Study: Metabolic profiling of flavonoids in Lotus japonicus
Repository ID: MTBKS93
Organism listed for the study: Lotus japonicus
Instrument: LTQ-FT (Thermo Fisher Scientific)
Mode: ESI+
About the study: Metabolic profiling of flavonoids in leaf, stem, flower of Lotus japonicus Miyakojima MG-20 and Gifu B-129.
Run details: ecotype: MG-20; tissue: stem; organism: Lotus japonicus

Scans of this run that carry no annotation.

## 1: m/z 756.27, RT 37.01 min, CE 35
251.08 -> 9
258.96 -> 4
279.02 -> 21
291.04 -> 9
311.06 -> 75
312.06 -> 8
323.06 -> 86
324.15 -> 14
324.92 -> 16
325.13 -> 17
340.87 -> 100
341.94 -> 10
358.48 -> 4
358.81 -> 10
362.89 -> 6
398.04 -> 11
424.94 -> 5
472.99 -> 11
558.93 -> 4
588.87 -> 29
719.97 -> 9
720.71 -> 67
721.77 -> 19
722.18 -> 6

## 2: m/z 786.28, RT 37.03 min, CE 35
309.04 -> 5
321.09 -> 8
341.04 -> 43
342.01 -> 6
353.04 -> 62
354.05 -> 5
355.09 -> 51
370.87 -> 60
388.77 -> 11
389.08 -> 7
395.05 -> 5
412.95 -> 5
431.09 -> 5
473.01 -> 9
552.88 -> 8
553.17 -> 5
571.01 -> 13
589.02 -> 38
618.91 -> 40
619.86 -> 6
732.90 -> 5
738.99 -> 6
739.82 -> 5
740.05 -> 6
750.06 -> 10
750.81 -> 100
751.83 -> 18
753.49 -> 5
754.72 -> 5
755.00 -> 5
755.73 -> 6
755.91 -> 8
766.16 -> 5
766.65 -> 6
767.06 -> 13
768.01 -> 6

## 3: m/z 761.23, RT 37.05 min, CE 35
585.12 -> 9
629.13 -> 32
630.15 -> 8
657.11 -> 5
717.09 -> 100
718.11 -> 37
719.11 -> 6
742.82 -> 4
743.08 -> 6

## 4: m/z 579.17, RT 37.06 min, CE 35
287.01 -> 6
432.92 -> 100

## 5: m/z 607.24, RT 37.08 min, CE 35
194.99 -> 12
236.05 -> 8
341.15 -> 13
365.09 -> 13
368.10 -> 14
397.14 -> 52
414.93 -> 60
415.98 -> 5
436.09 -> 16
444.94 -> 7
448.14 -> 100
456.81 -> 6
457.03 -> 6
577.18 -> 14

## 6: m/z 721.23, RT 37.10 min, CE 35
251.04 -> 7
251.28 -> 8
279.12 -> 9
291.08 -> 22
311.05 -> 49
323.01 -> 100
324.05 -> 7
325.08 -> 8
341.00 -> 39
390.83 -> 4
420.06 -> 6
420.86 -> 6
473.03 -> 6
583.03 -> 5
674.89 -> 5
689.28 -> 5
690.14 -> 5
701.91 -> 5
702.15 -> 7
702.47 -> 4
702.65 -> 8
702.93 -> 16
703.18 -> 6

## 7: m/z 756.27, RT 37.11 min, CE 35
251.00 -> 15
251.25 -> 8
279.06 -> 20
281.08 -> 7
290.91 -> 10
311.00 -> 81
311.91 -> 7
323.04 -> 81
324.14 -> 10
325.02 -> 13
325.27 -> 13
325.99 -> 5
340.87 -> 100
342.00 -> 11
358.67 -> 10
358.98 -> 6
362.81 -> 5
363.00 -> 6
398.08 -> 8
472.74 -> 8
473.03 -> 10
553.50 -> 6
580.85 -> 5
588.62 -> 21
588.90 -> 26
589.47 -> 6
589.77 -> 8
664.85 -> 5
713.12 -> 5
718.94 -> 6
720.77 -> 70
721.98 -> 21
722.93 -> 5
723.22 -> 6
736.78 -> 5
739.01 -> 7

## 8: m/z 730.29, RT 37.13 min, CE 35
234.89 -> 10
264.91 -> 100
271.03 -> 23
311.83 -> 11
312.03 -> 12
331.17 -> 5
383.08 -> 9
400.98 -> 29
417.95 -> 5
418.45 -> 38
418.78 -> 39
517.50 -> 6
518.61 -> 8
518.91 -> 16
572.06 -> 6
632.03 -> 6
640.63 -> 6
641.27 -> 5
661.49 -> 5
672.06 -> 9
680.04 -> 5
682.72 -> 6
686.01 -> 7
687.03 -> 5
687.28 -> 6
692.85 -> 6
693.96 -> 9
694.39 -> 22
694.82 -> 36
710.87 -> 14
711.12 -> 13
711.57 -> 7
711.91 -> 15
712.99 -> 7
713.27 -> 5
718.33 -> 5

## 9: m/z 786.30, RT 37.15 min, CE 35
557.01 -> 8
574.95 -> 25
733.02 -> 16
750.92 -> 100
751.99 -> 5
766.97 -> 5
768.06 -> 4

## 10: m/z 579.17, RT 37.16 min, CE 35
263.00 -> 8
287.01 -> 9
432.96 -> 100
433.70 -> 5
433.95 -> 7

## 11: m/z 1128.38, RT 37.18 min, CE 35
461.83 -> 6
769.89 -> 6
930.87 -> 5
997.46 -> 5
1067.37 -> 4
1067.68 -> 11
1068.59 -> 68
1069.56 -> 16
1079.96 -> 12
1080.88 -> 9
1098.58 -> 5
1108.58 -> 19
1109.97 -> 100
1110.97 -> 27

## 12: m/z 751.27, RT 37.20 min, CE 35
293.04 -> 38
307.05 -> 11
380.91 -> 4
419.94 -> 6
446.99 -> 6
465.06 -> 12
483.01 -> 9
539.04 -> 9
556.94 -> 23
557.17 -> 23
558.08 -> 5
574.99 -> 10
703.13 -> 5
714.70 -> 5
715.04 -> 6
731.27 -> 5
731.87 -> 5
733.00 -> 100
733.92 -> 6
734.19 -> 10

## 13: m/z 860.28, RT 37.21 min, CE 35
264.82 -> 30
315.01 -> 20
330.00 -> 26
338.94 -> 7
351.10 -> 19
369.00 -> 20
371.17 -> 7
383.00 -> 43
384.03 -> 5
400.96 -> 100
402.02 -> 11
418.25 -> 8
418.76 -> 30
460.88 -> 6
461.16 -> 6
566.58 -> 5
566.83 -> 7
570.35 -> 7
612.94 -> 7
630.83 -> 7
631.05 -> 6
648.99 -> 10
689.86 -> 6
690.18 -> 13
712.70 -> 13
712.99 -> 12
804.09 -> 6
822.09 -> 6
823.07 -> 7
839.97 -> 24
840.25 -> 33
841.23 -> 51
841.90 -> 38
842.32 -> 25
842.70 -> 20
843.23 -> 15

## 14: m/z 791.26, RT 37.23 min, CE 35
439.14 -> 13
523.12 -> 5
615.18 -> 100
616.13 -> 31
617.13 -> 5
657.08 -> 5
747.12 -> 7
755.11 -> 7
773.14 -> 12

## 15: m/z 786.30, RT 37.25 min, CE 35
293.08 -> 4
353.12 -> 6
370.94 -> 9
557.06 -> 6
574.98 -> 23
733.04 -> 13
750.92 -> 100
752.03 -> 5

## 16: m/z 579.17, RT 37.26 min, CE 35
262.96 -> 47
263.98 -> 5
287.00 -> 8
426.96 -> 4
432.95 -> 100
433.92 -> 7
434.09 -> 8
549.13 -> 5
569.83 -> 6

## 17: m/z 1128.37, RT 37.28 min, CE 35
340.94 -> 6
930.86 -> 7
1067.57 -> 4
1068.51 -> 26
1068.75 -> 24
1069.49 -> 7
1079.89 -> 19
1080.95 -> 11
1091.96 -> 4
1092.17 -> 4
1108.58 -> 9
1110.04 -> 100
1111.03 -> 40

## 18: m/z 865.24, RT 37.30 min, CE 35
403.01 -> 5
645.14 -> 39
646.08 -> 11
646.35 -> 12
689.14 -> 100
690.14 -> 42
820.98 -> 35
821.21 -> 39
822.12 -> 15

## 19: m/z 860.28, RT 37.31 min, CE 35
264.94 -> 46
269.22 -> 5
290.92 -> 7
315.10 -> 14
322.95 -> 5
330.08 -> 30
330.95 -> 12
351.07 -> 12
369.03 -> 22
383.13 -> 40
383.90 -> 6
400.96 -> 100
402.03 -> 15
416.95 -> 5
418.66 -> 28
419.68 -> 5
424.74 -> 6
441.93 -> 6
442.99 -> 5
461.16 -> 5
630.91 -> 6
648.68 -> 6
649.03 -> 7
712.75 -> 9
713.00 -> 7
824.67 -> 6
839.68 -> 5
840.00 -> 12
840.73 -> 10
840.98 -> 11
841.42 -> 8
841.80 -> 12
842.27 -> 12
842.67 -> 7
842.96 -> 10
843.22 -> 8

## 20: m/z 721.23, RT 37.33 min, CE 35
251.05 -> 6
279.04 -> 8
291.10 -> 13
294.94 -> 5
311.10 -> 38
315.05 -> 7
323.04 -> 63
325.08 -> 15
326.96 -> 5
335.05 -> 11
340.88 -> 11
344.97 -> 7
345.16 -> 8
347.01 -> 10
353.13 -> 10
365.00 -> 9
367.13 -> 5
377.09 -> 7
389.04 -> 5
401.12 -> 12
418.96 -> 7
434.90 -> 5
443.10 -> 9
473.03 -> 5
505.05 -> 11
522.55 -> 5
523.06 -> 18
540.96 -> 24
558.99 -> 100
588.91 -> 16
687.15 -> 10
688.19 -> 5
689.07 -> 5
690.92 -> 7
701.36 -> 5
703.06 -> 6

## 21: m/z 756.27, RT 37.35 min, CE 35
291.04 -> 4
311.00 -> 20
312.05 -> 4
323.09 -> 21
325.15 -> 18
335.01 -> 4
335.21 -> 5
340.89 -> 11
344.95 -> 6
353.05 -> 5
364.96 -> 6
401.01 -> 4
443.10 -> 6
504.96 -> 4
522.74 -> 11
522.99 -> 11
540.99 -> 24
542.07 -> 4
559.04 -> 100
559.93 -> 21
588.93 -> 35
589.92 -> 6
600.79 -> 4
690.78 -> 4
691.00 -> 5
719.94 -> 6
720.79 -> 81
721.85 -> 21

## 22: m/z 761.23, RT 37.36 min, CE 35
675.10 -> 10
676.21 -> 5
699.16 -> 8
717.15 -> 100
718.18 -> 40
719.15 -> 9
743.07 -> 30
744.01 -> 11

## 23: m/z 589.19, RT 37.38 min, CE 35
279.07 -> 6
291.05 -> 9
292.01 -> 5
311.06 -> 32
311.76 -> 6
311.95 -> 5
323.03 -> 49
324.08 -> 8
325.12 -> 22
326.17 -> 4
335.09 -> 7
340.72 -> 6
341.00 -> 5
347.16 -> 7
353.16 -> 5
401.01 -> 6
401.21 -> 7
418.99 -> 5
432.89 -> 9
497.70 -> 5
505.01 -> 5
522.97 -> 19
541.04 -> 25
542.13 -> 6
559.00 -> 100
560.06 -> 18
570.99 -> 10
572.01 -> 4

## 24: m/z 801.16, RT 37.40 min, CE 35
323.15 -> 4
340.98 -> 15
419.95 -> 7
553.27 -> 21
553.59 -> 5
553.90 -> 12
554.31 -> 7
554.48 -> 4
650.74 -> 5
731.23 -> 5
736.19 -> 4
736.37 -> 4
751.81 -> 9
752.77 -> 39
754.79 -> 6
754.99 -> 7
755.17 -> 5
764.37 -> 7
764.73 -> 5
769.89 -> 9
770.17 -> 5
781.45 -> 5
781.66 -> 5
782.73 -> 100

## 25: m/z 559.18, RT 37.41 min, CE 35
229.07 -> 7
279.10 -> 14
291.11 -> 8
311.14 -> 100
312.13 -> 19
321.09 -> 16
323.08 -> 42
333.07 -> 8
335.05 -> 34
346.97 -> 11
347.21 -> 10
353.10 -> 32
354.05 -> 7
365.08 -> 8
376.98 -> 14
383.04 -> 8
401.10 -> 41
402.06 -> 12
419.11 -> 28
420.01 -> 7
462.23 -> 15
471.49 -> 6
471.69 -> 7
471.94 -> 7
472.92 -> 7
473.18 -> 11
487.05 -> 9
497.11 -> 8
505.05 -> 28
506.04 -> 8
514.98 -> 10
515.23 -> 17
523.07 -> 89
524.09 -> 23
540.97 -> 99
542.08 -> 18

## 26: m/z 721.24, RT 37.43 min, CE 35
279.01 -> 5
291.00 -> 16
311.05 -> 34
314.98 -> 5
323.00 -> 65
325.09 -> 19
327.01 -> 8
332.98 -> 6
335.09 -> 12
340.77 -> 7
340.90 -> 7
341.11 -> 5
344.88 -> 5
347.12 -> 7
352.91 -> 9
353.17 -> 5
359.19 -> 5
365.05 -> 16
377.37 -> 5
401.16 -> 12
416.93 -> 8
419.05 -> 7
434.91 -> 5
442.93 -> 6
505.08 -> 12
523.08 -> 24
535.05 -> 6
541.08 -> 30
558.98 -> 100
560.13 -> 5
564.98 -> 6
582.98 -> 5
588.99 -> 15
600.91 -> 6
690.83 -> 10
691.14 -> 7

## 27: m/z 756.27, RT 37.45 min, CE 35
311.04 -> 25
312.06 -> 4
323.09 -> 30
324.14 -> 5
325.08 -> 20
326.13 -> 4
326.26 -> 4
340.63 -> 7
340.94 -> 9
345.00 -> 5
347.09 -> 5
352.83 -> 4
353.06 -> 4
364.83 -> 4
365.09 -> 4
377.15 -> 4
400.95 -> 7
419.14 -> 4
504.94 -> 4
522.99 -> 17
524.02 -> 4
540.99 -> 21
542.04 -> 6
559.01 -> 100
560.01 -> 24
588.93 -> 26
589.99 -> 5
690.89 -> 6
691.08 -> 7
691.99 -> 4
720.87 -> 100
721.86 -> 21

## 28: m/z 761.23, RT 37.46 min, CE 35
403.04 -> 5
675.19 -> 9
676.26 -> 5
699.21 -> 7
713.18 -> 6
717.22 -> 100
718.15 -> 34
719.17 -> 4
731.13 -> 4
743.09 -> 42
744.09 -> 17

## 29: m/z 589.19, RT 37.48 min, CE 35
291.12 -> 6
311.08 -> 31
323.04 -> 39
325.05 -> 17
334.90 -> 5
335.08 -> 5
347.06 -> 5
377.04 -> 6
401.09 -> 9
504.92 -> 7
505.12 -> 8
523.05 -> 23
540.96 -> 24
558.97 -> 100
559.95 -> 11
570.92 -> 5

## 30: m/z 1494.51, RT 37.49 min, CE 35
523.04 -> 5
540.93 -> 4
541.17 -> 4
559.01 -> 17
588.95 -> 7
720.80 -> 20
755.90 -> 100
